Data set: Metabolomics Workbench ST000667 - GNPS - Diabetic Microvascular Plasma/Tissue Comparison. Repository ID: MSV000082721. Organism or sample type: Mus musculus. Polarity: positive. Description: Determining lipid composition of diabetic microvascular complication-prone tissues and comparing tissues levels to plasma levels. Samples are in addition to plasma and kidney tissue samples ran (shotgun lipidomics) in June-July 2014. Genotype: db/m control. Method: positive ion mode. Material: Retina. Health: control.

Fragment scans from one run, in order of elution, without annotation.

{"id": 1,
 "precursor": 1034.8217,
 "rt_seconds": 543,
 "mz_array": [184.0727, 976.7681, 1017.9184, 1034.8182],
 "intensity_array": [46, 999, 24, 322]}

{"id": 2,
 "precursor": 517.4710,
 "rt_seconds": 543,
 "mz_array": [57.0715, 81.0737, 123.1202, 217.0119, 480.9347, 517.4703],
 "intensity_array": [9, 15, 97, 36, 18, 999]}

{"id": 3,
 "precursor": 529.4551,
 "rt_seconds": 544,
 "mz_array": [161.0940, 203.1047, 217.0268, 217.1568, 219.1737, 233.1907, 235.1709, 259.1717, 335.1244, 335.2237, 338.9810, 417.3258, 487.4603, 529.4606],
 "intensity_array": [121, 136, 70, 71, 342, 73, 196, 77, 544, 88, 88, 98, 317, 999]}

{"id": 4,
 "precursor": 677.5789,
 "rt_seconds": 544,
 "mz_array": [59.0629, 123.1159, 579.5204, 579.5367, 659.6368, 660.5941, 677.5822],
 "intensity_array": [182, 6, 14, 95, 58, 29, 999]}

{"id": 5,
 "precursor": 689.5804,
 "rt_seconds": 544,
 "mz_array": [59.0616, 195.0378, 237.0822, 238.9929, 259.0658, 323.2321, 413.2705, 495.1338, 495.1501, 495.3165, 511.3758, 568.4533, 629.2678, 689.5817],
 "intensity_array": [184, 48, 42, 11, 70, 37, 42, 51, 66, 122, 232, 163, 69, 999]}

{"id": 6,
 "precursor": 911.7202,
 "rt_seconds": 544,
 "mz_array": [59.0699, 195.0417, 600.5064, 613.4747, 725.5662, 726.5408, 726.5694, 850.5229, 851.5583, 894.7138, 894.7354, 911.7162],
 "intensity_array": [30, 5, 47, 38, 62, 45, 31, 38, 23, 127, 12, 999]}

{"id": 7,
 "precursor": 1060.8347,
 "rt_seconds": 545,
 "mz_array": [184.0726, 1002.7830, 1060.8304],
 "intensity_array": [40, 999, 214]}

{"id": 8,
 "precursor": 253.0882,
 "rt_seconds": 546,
 "mz_array": [59.0632, 88.9380, 114.9534, 116.9685, 134.9791, 152.9891, 195.0361, 253.0881],
 "intensity_array": [411, 25, 28, 724, 65, 26, 999, 132]}

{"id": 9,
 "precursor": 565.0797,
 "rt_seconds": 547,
 "mz_array": [116.9684, 195.0355, 268.9492, 310.9970, 329.0075, 353.0451, 371.0538, 565.0823],
 "intensity_array": [32, 224, 26, 50, 147, 34, 999, 101]}

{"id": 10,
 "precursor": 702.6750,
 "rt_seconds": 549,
 "mz_array": [59.0628, 339.2963, 364.3513, 419.2513, 445.1188, 450.9758, 495.4378, 503.3176, 583.5062, 601.6141, 629.6083, 642.3588, 685.6564],
 "intensity_array": [999, 70, 174, 698, 96, 370, 203, 153, 110, 223, 665, 173, 496]}

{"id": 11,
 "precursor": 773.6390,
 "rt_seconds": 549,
 "mz_array": [59.0638, 221.0836, 222.0829, 281.0453, 282.0532, 295.1029, 296.0990, 369.1198, 370.1288, 713.4020, 738.5068, 738.5413, 756.2505, 773.6459],
 "intensity_array": [64, 165, 59, 41, 41, 164, 42, 65, 27, 57, 25, 25, 143, 999]}

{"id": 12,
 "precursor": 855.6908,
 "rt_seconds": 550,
 "mz_array": [59.0640, 217.0165, 323.2945, 324.3014, 470.3409, 661.3330, 661.4128, 797.6291, 820.7114, 855.6960],
 "intensity_array": [61, 16, 39, 10, 8, 14, 14, 21, 21, 999]}

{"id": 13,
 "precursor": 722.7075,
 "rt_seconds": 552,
 "mz_array": [59.0629, 423.3445, 451.3746, 479.4076, 507.4459, 535.4708, 603.5376, 603.5685, 607.5597, 607.5932, 704.6965, 705.5024, 705.5642, 722.7083],
 "intensity_array": [186, 41, 70, 40, 24, 23, 25, 25, 65, 24, 154, 40, 50, 999]}

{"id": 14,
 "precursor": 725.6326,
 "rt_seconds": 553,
 "mz_array": [59.0633, 195.0353, 335.1241, 531.4997, 627.5103, 723.2900, 723.3461, 725.6375],
 "intensity_array": [502, 26, 11, 17, 17, 14, 12, 999]}

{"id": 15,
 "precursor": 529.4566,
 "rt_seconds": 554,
 "mz_array": [161.0961, 165.0507, 195.0367, 203.1092, 217.0166, 219.1723, 221.1117, 235.1685, 259.1685, 335.1248, 335.2213, 473.4156, 487.4497, 529.4593],
 "intensity_array": [45, 15, 17, 28, 47, 74, 22, 90, 49, 108, 25, 31, 107, 999]}

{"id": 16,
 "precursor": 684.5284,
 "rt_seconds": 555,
 "mz_array": [161.0955, 203.1057, 355.0698, 383.3118, 411.3459, 429.0876, 439.3745, 467.3998, 473.3944, 529.4600, 545.4557, 551.5018, 579.5331, 684.5312],
 "intensity_array": [244, 251, 120, 415, 944, 164, 96, 120, 459, 999, 154, 446, 355, 117]}

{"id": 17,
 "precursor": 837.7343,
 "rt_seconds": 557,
 "mz_array": [564.4731, 564.5047, 592.4930, 592.5063, 651.5234, 652.5352, 680.6163, 681.6442, 696.4982, 696.5123, 777.5651, 777.5849, 820.6994, 837.7292],
 "intensity_array": [49, 63, 34, 69, 55, 999, 490, 49, 37, 65, 141, 234, 165, 777]}

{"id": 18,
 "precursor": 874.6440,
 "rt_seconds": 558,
 "mz_array": [217.0176, 680.6168, 874.6439],
 "intensity_array": [478, 999, 802]}

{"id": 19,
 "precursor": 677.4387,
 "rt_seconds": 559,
 "mz_array": [360.3506, 361.3543, 362.3567, 640.6255, 641.6290, 642.6320],
 "intensity_array": [130, 157, 34, 30, 999, 527]}

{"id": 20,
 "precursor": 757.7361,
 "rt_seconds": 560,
 "mz_array": [100.1128, 195.0379, 337.2389, 338.2449, 355.2491, 356.2581, 397.3055, 398.2865, 398.3209, 634.5465, 696.5756, 697.5891, 715.5972, 757.7390],
 "intensity_array": [184, 16, 148, 101, 44, 61, 28, 19, 15, 22, 45, 484, 46, 999]}

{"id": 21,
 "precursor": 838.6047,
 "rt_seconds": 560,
 "mz_array": [419.2513, 437.2507, 652.5398, 653.5320, 680.6113, 680.6345, 761.4983, 773.5476, 778.5905, 791.5391, 838.6036],
 "intensity_array": [101, 33, 34, 77, 67, 28, 91, 28, 999, 54, 393]}

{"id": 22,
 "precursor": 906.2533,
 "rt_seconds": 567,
 "mz_array": [221.0845, 281.0504, 295.0999, 299.0624, 341.0175, 355.0692, 359.0274, 415.0342, 429.0873, 503.1038, 577.1225, 651.1392, 889.2285, 906.2544],
 "intensity_array": [30, 32, 8, 12, 42, 111, 13, 11, 147, 15, 8, 11, 16, 999]}

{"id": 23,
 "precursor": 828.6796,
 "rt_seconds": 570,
 "mz_array": [397.2921, 425.3279, 441.3200, 495.4381, 509.4539, 523.4747, 537.4879, 577.5107, 627.5345, 641.5578, 645.4800, 746.6962, 769.4683, 828.6848],
 "intensity_array": [34, 19, 22, 26, 146, 53, 56, 44, 26, 19, 30, 53, 21, 999]}

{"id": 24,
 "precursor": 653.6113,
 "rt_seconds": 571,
 "mz_array": [59.0622, 179.0312, 459.2272, 653.6077],
 "intensity_array": [36, 41, 177, 999]}

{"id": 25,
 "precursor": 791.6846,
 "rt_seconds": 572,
 "mz_array": [59.0616, 195.0318, 545.5021, 606.5411, 606.5619, 761.4963, 791.6780],
 "intensity_array": [73, 51, 71, 131, 62, 10, 999]}

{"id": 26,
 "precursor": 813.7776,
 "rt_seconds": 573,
 "mz_array": [135.1171, 149.1323, 163.1486, 177.1640, 197.0814, 198.0844, 237.1117, 263.1285, 600.5557, 714.5520, 764.6042, 778.6187, 796.6302, 813.7754],
 "intensity_array": [48, 63, 42, 42, 999, 219, 83, 49, 46, 51, 46, 133, 933, 155]}

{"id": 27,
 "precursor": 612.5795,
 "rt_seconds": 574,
 "mz_array": [125.1388, 311.2904, 339.3238, 353.3345, 367.3575, 372.0574, 456.9884, 487.0566, 493.4987],
 "intensity_array": [24, 999, 287, 101, 222, 21, 92, 24, 48]}

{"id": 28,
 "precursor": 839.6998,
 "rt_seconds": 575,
 "mz_array": [59.0635, 493.4297, 494.4295, 645.6027, 654.5522, 761.5134, 762.4922, 762.5181, 762.5564, 774.5381, 792.5432, 792.5651, 822.6752, 839.7016],
 "intensity_array": [57, 32, 25, 37, 63, 31, 40, 44, 18, 124, 27, 65, 18, 999]}

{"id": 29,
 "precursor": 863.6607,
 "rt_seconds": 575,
 "mz_array": [59.0615, 69.0462, 217.0207, 368.2303, 550.5105, 618.0276, 633.4302, 781.5705, 781.6295, 846.7172, 846.7581, 863.6615],
 "intensity_array": [10, 133, 8, 20, 18, 19, 6, 21, 56, 22, 49, 999]}

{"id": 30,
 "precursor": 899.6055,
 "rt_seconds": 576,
 "mz_array": [774.5446, 817.6047, 899.6078],
 "intensity_array": [25, 999, 240]}

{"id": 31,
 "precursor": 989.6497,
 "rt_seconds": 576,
 "mz_array": [116.9677, 195.0359, 926.5226, 926.5549, 959.4589, 989.6497],
 "intensity_array": [41, 999, 31, 44, 58, 715]}

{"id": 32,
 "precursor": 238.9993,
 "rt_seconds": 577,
 "mz_array": [59.0622, 80.9491, 105.0321, 116.9686, 117.9664, 163.0797, 180.9785, 197.0458, 238.9992],
 "intensity_array": [34, 40, 60, 111, 24, 122, 123, 92, 999]}

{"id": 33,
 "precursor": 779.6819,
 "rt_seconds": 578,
 "mz_array": [59.0633, 221.0478, 237.0428, 238.0462, 473.3325, 474.3354, 491.3362, 492.3397, 726.6140, 732.5824, 744.6202, 761.6560, 762.6312, 779.6752],
 "intensity_array": [60, 45, 33, 36, 30, 54, 42, 77, 46, 32, 560, 26, 149, 999]}

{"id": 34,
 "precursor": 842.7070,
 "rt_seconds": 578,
 "mz_array": [397.2921, 411.3148, 413.2876, 425.3230, 441.3239, 523.4713, 537.4883, 551.5042, 626.5279, 641.5618, 678.6147, 760.7112, 784.5714, 842.7026],
 "intensity_array": [41, 17, 36, 70, 51, 261, 26, 33, 16, 43, 15, 49, 18, 999]}

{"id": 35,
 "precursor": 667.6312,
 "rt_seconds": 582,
 "mz_array": [59.0625, 195.0332, 217.0144, 237.0780, 237.0873, 253.0887, 552.5038, 607.2786, 632.6379, 649.6423, 650.6005, 650.6661, 667.6294],
 "intensity_array": [185, 16, 6, 6, 18, 10, 57, 5, 5, 21, 21, 32, 999]}

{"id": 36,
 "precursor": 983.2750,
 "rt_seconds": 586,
 "mz_array": [59.0630, 281.0522, 282.0516, 355.0604, 417.0362, 429.0885, 430.0998, 431.0796, 505.0959, 506.1027, 531.4868, 788.6103, 965.9144, 983.2695],
 "intensity_array": [47, 16, 21, 25, 16, 42, 48, 30, 24, 17, 27, 47, 37, 999]}

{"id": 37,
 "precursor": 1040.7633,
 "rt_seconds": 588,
 "mz_array": [195.0290, 695.4943, 695.5193, 845.6476, 846.6493, 846.6835, 846.8021, 958.9268, 980.6365, 987.7672, 1005.7552, 1010.4464, 1010.5095, 1040.7620],
 "intensity_array": [13, 132, 81, 16, 84, 61, 47, 17, 21, 13, 43, 13, 21, 999]}

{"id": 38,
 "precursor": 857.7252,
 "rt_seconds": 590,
 "mz_array": [59.0652, 116.9689, 195.0372, 681.6339, 762.5219, 772.6716, 774.5464, 792.5562, 797.4617, 797.5185, 798.5092, 857.7289],
 "intensity_array": [42, 18, 138, 11, 109, 12, 87, 129, 71, 88, 12, 999]}

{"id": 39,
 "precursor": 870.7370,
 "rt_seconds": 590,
 "mz_array": [423.3171, 425.3268, 437.3362, 439.3455, 441.3130, 453.3530, 455.3407, 467.3705, 483.3668, 523.4683, 551.5032, 683.6080, 698.5937, 870.7344],
 "intensity_array": [26, 41, 23, 48, 19, 29, 26, 67, 34, 111, 160, 23, 22, 999]}

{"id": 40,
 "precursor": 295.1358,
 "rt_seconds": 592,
 "mz_array": [116.9678, 134.9783, 152.9888, 195.0359, 237.0838],
 "intensity_array": [527, 72, 23, 865, 999]}

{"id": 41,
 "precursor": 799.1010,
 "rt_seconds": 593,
 "mz_array": [217.0179, 411.0457, 587.0667, 605.0724, 799.1017],
 "intensity_array": [577, 999, 25, 343, 198]}

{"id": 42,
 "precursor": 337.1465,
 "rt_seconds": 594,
 "mz_array": [59.0633, 128.9531, 143.1179, 201.0459, 216.9378, 217.0158, 254.9734, 269.0026, 274.9785, 276.9561, 277.0090, 277.0278, 277.0466, 279.0924],
 "intensity_array": [291, 64, 164, 89, 239, 83, 100, 113, 83, 62, 83, 42, 42, 999]}

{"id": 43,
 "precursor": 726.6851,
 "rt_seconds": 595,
 "mz_array": [59.0652, 69.0459, 313.2755, 425.3938, 439.4202, 453.4405, 537.4639, 561.8147, 653.6054, 685.4365, 691.6584, 691.6964, 709.6896, 726.6795],
 "intensity_array": [86, 73, 199, 149, 67, 479, 359, 76, 164, 454, 918, 127, 171, 999]}

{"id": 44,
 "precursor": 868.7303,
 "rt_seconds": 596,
 "mz_array": [521.4577, 547.4718, 571.4761, 573.5012, 783.5988, 786.6549, 803.5217, 806.5904, 808.5859, 808.6276, 810.5969, 835.5920, 851.7077, 868.7300],
 "intensity_array": [38, 78, 83, 51, 69, 171, 45, 36, 65, 81, 110, 55, 74, 999]}

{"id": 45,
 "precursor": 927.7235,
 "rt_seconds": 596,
 "mz_array": [656.5062, 725.5380, 742.6097, 769.5858, 771.6041, 771.6365, 781.6295, 782.6462, 783.6467, 827.6342, 867.5574, 881.6926, 881.7263, 927.7250],
 "intensity_array": [56, 41, 92, 158, 217, 88, 58, 192, 56, 209, 83, 50, 108, 999]}

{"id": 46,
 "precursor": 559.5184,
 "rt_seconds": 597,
 "mz_array": [59.0640, 81.0734, 123.1197, 195.0366, 217.0203, 365.1358, 455.0150, 522.9646, 559.5196],
 "intensity_array": [10, 7, 55, 29, 24, 107, 75, 14, 999]}

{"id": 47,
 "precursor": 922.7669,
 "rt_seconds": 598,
 "mz_array": [421.3300, 465.3519, 467.3732, 493.3961, 503.4117, 505.4164, 575.5179, 577.5167, 603.5194, 653.5562, 766.6571, 777.6799, 887.7558, 922.7619],
 "intensity_array": [24, 29, 122, 71, 30, 30, 43, 170, 26, 27, 64, 68, 35, 999]}

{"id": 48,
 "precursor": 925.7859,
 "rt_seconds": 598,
 "mz_array": [59.0624, 59.0680, 865.5598, 865.6618, 925.7769],
 "intensity_array": [29, 10, 121, 19, 999]}

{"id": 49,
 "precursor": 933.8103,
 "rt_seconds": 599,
 "mz_array": [59.0633, 546.0032, 552.5036, 739.7134, 785.6807, 829.6620, 851.6941, 873.3327, 873.6525, 875.8776, 898.8685, 925.7726],
 "intensity_array": [511, 790, 177, 409, 421, 325, 760, 111, 999, 334, 225, 343]}

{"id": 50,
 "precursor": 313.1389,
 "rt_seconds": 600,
 "mz_array": [62.9857, 91.0553, 104.9924, 105.0292, 128.9543, 144.9838, 149.0236, 187.0295, 205.0853, 226.9873, 252.9549, 269.0348, 296.2200, 313.1400],
 "intensity_array": [143, 786, 50, 200, 43, 121, 999, 61, 240, 423, 34, 268, 73, 427]}

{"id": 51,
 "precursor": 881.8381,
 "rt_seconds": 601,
 "mz_array": [135.1172, 149.1325, 163.1479, 177.1646, 197.0805, 198.0842, 203.1791, 231.1012, 237.1112, 263.1286, 668.6169, 846.6766, 864.6906, 881.8390],
 "intensity_array": [33, 49, 28, 31, 674, 142, 29, 30, 60, 41, 32, 69, 725, 999]}

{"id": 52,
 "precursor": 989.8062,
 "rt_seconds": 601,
 "mz_array": [795.7676, 908.5435, 926.5441, 989.8082],
 "intensity_array": [899, 39, 50, 999]}

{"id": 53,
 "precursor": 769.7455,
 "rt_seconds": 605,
 "mz_array": [495.4388, 496.4409, 509.4521, 510.4602, 523.4712, 524.4731, 538.4908, 551.4963, 552.5048, 566.5211, 580.5370, 628.5405, 696.6605, 769.7377],
 "intensity_array": [75, 164, 30, 76, 99, 216, 30, 18, 59, 7, 7, 7, 30, 999]}

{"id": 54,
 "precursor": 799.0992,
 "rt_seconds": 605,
 "mz_array": [59.0644, 217.0177, 393.0388, 411.0463, 545.5024, 587.0612, 605.0723, 659.6461, 725.6945, 725.7291, 741.0049, 769.7656, 769.7843, 799.0951],
 "intensity_array": [24, 614, 36, 999, 79, 29, 354, 33, 107, 31, 37, 21, 29, 207]}

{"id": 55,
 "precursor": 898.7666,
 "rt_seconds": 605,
 "mz_array": [423.3488, 437.3627, 438.3661, 439.3757, 467.3702, 483.3645, 551.4991, 579.5299, 600.5042, 601.5125, 627.5395, 711.6277, 881.7531, 898.7659],
 "intensity_array": [18, 30, 20, 25, 116, 44, 194, 18, 57, 72, 20, 17, 40, 999]}

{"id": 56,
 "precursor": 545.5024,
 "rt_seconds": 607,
 "mz_array": [81.0728, 123.1164, 320.9969, 380.9557, 508.9590, 543.7480, 545.5030],
 "intensity_array": [5, 34, 13, 6, 46, 5, 999]}

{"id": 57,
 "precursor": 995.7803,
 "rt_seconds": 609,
 "mz_array": [217.0181, 218.0194, 649.5005, 650.5099, 650.5333, 651.5253, 652.5272, 783.7796, 800.6671, 801.6759, 801.8524, 837.7005, 978.7617, 995.7751],
 "intensity_array": [38, 27, 34, 74, 70, 27, 31, 30, 163, 609, 30, 38, 25, 999]}

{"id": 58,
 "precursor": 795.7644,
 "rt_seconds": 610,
 "mz_array": [495.4407, 496.4400, 521.4556, 522.4562, 523.4698, 524.4747, 535.4702, 536.4735, 538.4894, 549.4862, 550.4898, 551.5031, 552.5037, 578.5175],
 "intensity_array": [100, 140, 369, 763, 529, 999, 82, 174, 102, 296, 718, 59, 188, 76]}

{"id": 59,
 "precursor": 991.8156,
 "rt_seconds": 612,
 "mz_array": [797.7846, 991.8176],
 "intensity_array": [999, 394]}

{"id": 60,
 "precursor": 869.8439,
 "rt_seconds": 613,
 "mz_array": [730.7096, 778.7499, 787.6422, 787.6765, 796.7425, 796.7742, 804.5000, 811.6094, 869.8360],
 "intensity_array": [11, 7, 20, 121, 27, 7, 7, 16, 999]}

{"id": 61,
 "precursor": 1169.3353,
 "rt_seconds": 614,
 "mz_array": [59.0625, 798.8018, 813.6709, 1109.2749, 1169.3322],
 "intensity_array": [39, 46, 28, 44, 999]}

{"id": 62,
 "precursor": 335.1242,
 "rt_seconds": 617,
 "mz_array": [155.0004, 314.9980, 335.1226],
 "intensity_array": [63, 90, 999]}

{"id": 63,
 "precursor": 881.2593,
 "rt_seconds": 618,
 "mz_array": [576.7816, 576.8065, 577.8127, 578.8137, 579.8241, 599.5363, 609.8401, 610.8687, 610.8847, 611.8719, 627.0231, 877.6891, 877.7212, 881.2689],
 "intensity_array": [42, 144, 176, 166, 113, 29, 29, 80, 29, 44, 29, 52, 531, 999]}

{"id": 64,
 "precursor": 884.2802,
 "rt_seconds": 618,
 "mz_array": [578.8025, 578.8186, 579.8127, 580.8306, 581.8289, 610.8512, 611.8708, 611.8916, 612.8771, 612.8947, 613.8803, 613.9099, 801.6953, 884.2903],
 "intensity_array": [16, 30, 261, 263, 116, 22, 54, 77, 73, 81, 25, 17, 104, 999]}

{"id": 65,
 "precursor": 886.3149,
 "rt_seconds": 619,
 "mz_array": [580.8259, 581.8331, 582.8316, 598.7746, 612.8854, 613.8894, 614.8914],
 "intensity_array": [79, 999, 115, 24, 113, 584, 33]}

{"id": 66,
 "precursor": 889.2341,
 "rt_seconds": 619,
 "mz_array": [59.0627, 60.0706, 581.8394, 584.8561, 810.8240, 829.2040, 850.9820, 889.2421],
 "intensity_array": [78, 9, 58, 17, 20, 23, 7, 999]}

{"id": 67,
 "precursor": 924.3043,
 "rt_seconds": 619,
 "mz_array": [311.2337, 312.2373, 314.2746, 577.5165, 578.5196, 579.5322, 623.4957, 623.5188, 624.5033, 649.5144, 650.5177, 906.7618, 920.8532, 924.3072],
 "intensity_array": [46, 22, 20, 571, 999, 21, 61, 21, 246, 89, 184, 167, 28, 41]}

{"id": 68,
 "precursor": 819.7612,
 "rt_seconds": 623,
 "mz_array": [524.4757, 658.6291, 658.6556, 724.6915, 761.5638, 761.5956, 797.7811, 819.7612],
 "intensity_array": [19, 11, 7, 58, 7, 34, 154, 999]}

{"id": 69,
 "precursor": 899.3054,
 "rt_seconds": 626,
 "mz_array": [203.1785, 287.2347, 313.2762, 339.2925, 551.5047, 577.5153, 594.8414, 595.8419, 596.8524, 599.5057, 601.5141, 610.8787, 625.5162, 881.7582],
 "intensity_array": [85, 82, 171, 63, 400, 999, 51, 95, 68, 265, 49, 94, 666, 329]}

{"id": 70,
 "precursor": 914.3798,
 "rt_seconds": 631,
 "mz_array": [608.8558, 609.8622, 610.8694, 611.8751, 612.8809, 613.8878, 614.8923, 911.3875],
 "intensity_array": [103, 915, 999, 794, 478, 200, 30, 24]}

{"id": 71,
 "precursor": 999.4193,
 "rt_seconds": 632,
 "mz_array": [100.1139, 613.8879, 917.2651, 926.3398, 938.2548, 980.9130, 996.1746, 997.4668, 999.4163],
 "intensity_array": [34, 13, 246, 11, 11, 19, 8, 8, 999]}

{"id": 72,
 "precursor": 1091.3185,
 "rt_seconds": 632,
 "mz_array": [116.9671, 195.0349, 417.3752, 853.8407, 854.8426, 896.8983, 920.2889, 921.2844, 922.2993, 923.2870, 924.2759, 924.3264, 1031.2527, 1091.3212],
 "intensity_array": [36, 647, 33, 26, 55, 43, 27, 54, 82, 49, 71, 27, 23, 999]}

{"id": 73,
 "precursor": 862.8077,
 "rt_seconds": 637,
 "mz_array": [535.4681, 537.4847, 549.4864, 561.4852, 563.5009, 565.5173, 575.5012, 577.5166, 589.5170, 591.5320, 603.5322, 605.5454, 617.5480, 845.7534],
 "intensity_array": [47, 99, 83, 132, 999, 396, 401, 627, 613, 687, 284, 103, 44, 59]}

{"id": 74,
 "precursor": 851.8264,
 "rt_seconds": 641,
 "mz_array": [549.4847, 550.4898, 551.4987, 552.5040, 577.5151, 578.5209, 579.5340, 580.5363, 606.5515, 752.7246, 778.7363, 825.8132],
 "intensity_array": [61, 127, 273, 505, 482, 999, 92, 147, 40, 24, 33, 69]}

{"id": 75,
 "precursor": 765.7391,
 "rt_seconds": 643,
 "mz_array": [59.0646, 123.1167, 184.0799, 549.7526, 580.5196, 624.4951, 624.5131, 748.6888, 765.7394],
 "intensity_array": [154, 18, 33, 57, 171, 40, 223, 44, 999]}

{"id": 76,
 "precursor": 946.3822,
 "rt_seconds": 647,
 "mz_array": [609.8555, 610.8558, 610.8808, 611.8676, 612.8877, 613.9016, 641.9268, 642.9256, 643.9369, 644.9366, 929.0025, 933.7574, 933.8093, 946.3833],
 "intensity_array": [80, 66, 42, 139, 29, 27, 142, 223, 89, 22, 49, 25, 49, 999]}

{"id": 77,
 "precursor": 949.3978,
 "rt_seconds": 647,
 "mz_array": [612.8819, 613.8896, 643.9258, 644.9355, 645.9470, 646.9412, 889.1757, 949.3983],
 "intensity_array": [150, 90, 26, 322, 173, 25, 11, 999]}

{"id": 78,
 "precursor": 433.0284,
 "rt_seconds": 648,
 "mz_array": [104.9915, 186.9965, 195.0395, 205.0134, 217.0195, 238.0854, 238.9997, 239.0911, 263.0517, 268.9975, 314.9835, 345.0558, 375.0020, 433.0334],
 "intensity_array": [107, 329, 81, 31, 157, 111, 999, 59, 23, 510, 64, 29, 56, 450]}

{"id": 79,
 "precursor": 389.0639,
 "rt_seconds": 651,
 "mz_array": [116.9678, 134.9781, 152.9874, 195.0354, 371.0535, 389.0623],
 "intensity_array": [305, 39, 24, 999, 149, 71]}

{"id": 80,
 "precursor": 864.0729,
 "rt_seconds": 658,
 "mz_array": [563.5289, 564.5240, 564.5505, 578.5240, 589.5482, 590.5427, 590.5648, 592.5619, 686.6871, 696.6501, 752.7202, 825.8155, 846.7806, 846.9056],
 "intensity_array": [69, 59, 34, 160, 53, 66, 79, 35, 28, 48, 594, 999, 42, 31]}

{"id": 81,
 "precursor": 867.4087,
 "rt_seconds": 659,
 "mz_array": [253.2520, 579.5306, 580.5367],
 "intensity_array": [21, 999, 169]}

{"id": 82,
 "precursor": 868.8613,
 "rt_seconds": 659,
 "mz_array": [253.2522, 579.5320, 580.5344, 581.5368, 866.0237],
 "intensity_array": [21, 456, 999, 964, 20]}

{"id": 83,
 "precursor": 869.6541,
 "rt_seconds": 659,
 "mz_array": [579.5302, 580.5355, 581.5388, 582.5411],
 "intensity_array": [176, 701, 999, 519]}

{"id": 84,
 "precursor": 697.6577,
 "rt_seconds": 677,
 "mz_array": [59.0633, 503.1737, 582.5376, 599.5010, 600.4552, 637.3948, 680.4216, 697.6567],
 "intensity_array": [453, 14, 62, 16, 32, 32, 25, 999]}

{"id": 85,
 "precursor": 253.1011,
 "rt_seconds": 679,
 "mz_array": [59.0633, 88.9374, 114.9521, 116.9683, 134.9788, 152.9896, 195.0356],
 "intensity_array": [406, 33, 27, 741, 61, 31, 999]}

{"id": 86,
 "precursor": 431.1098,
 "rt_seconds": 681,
 "mz_array": [116.9683, 134.9805, 152.9901, 195.0357, 237.0828, 413.0875, 431.1119],
 "intensity_array": [219, 30, 23, 683, 999, 28, 94]}

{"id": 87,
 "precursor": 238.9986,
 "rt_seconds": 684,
 "mz_array": [104.9958, 105.0348, 116.9675, 117.9702, 120.9805, 138.9862, 152.8909, 163.0765, 180.9790, 195.0378, 196.0541, 197.0441, 222.1421, 239.0002],
 "intensity_array": [22, 18, 113, 39, 50, 25, 32, 129, 77, 18, 48, 89, 26, 999]}

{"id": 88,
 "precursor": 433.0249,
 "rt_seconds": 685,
 "mz_array": [104.9934, 186.9950, 195.0448, 217.0164, 221.0056, 237.0874, 238.0807, 238.9992, 239.0890, 268.9976, 315.0016, 344.9984, 345.0523, 433.0265],
 "intensity_array": [79, 191, 30, 116, 42, 35, 37, 999, 56, 342, 65, 32, 37, 489]}

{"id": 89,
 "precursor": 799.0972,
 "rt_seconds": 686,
 "mz_array": [217.0171, 393.0375, 411.0451, 587.0614, 605.0719, 725.6949, 799.1034],
 "intensity_array": [510, 27, 999, 37, 338, 43, 182]}

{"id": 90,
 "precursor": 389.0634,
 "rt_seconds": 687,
 "mz_array": [116.9683, 134.9787, 152.9896, 195.0357, 371.0526, 389.0621],
 "intensity_array": [301, 42, 25, 999, 183, 67]}

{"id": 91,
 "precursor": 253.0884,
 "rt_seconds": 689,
 "mz_array": [59.0632, 88.9378, 114.9527, 116.9680, 134.9784, 152.9889, 195.0360, 253.0881],
 "intensity_array": [392, 29, 30, 749, 64, 27, 999, 116]}
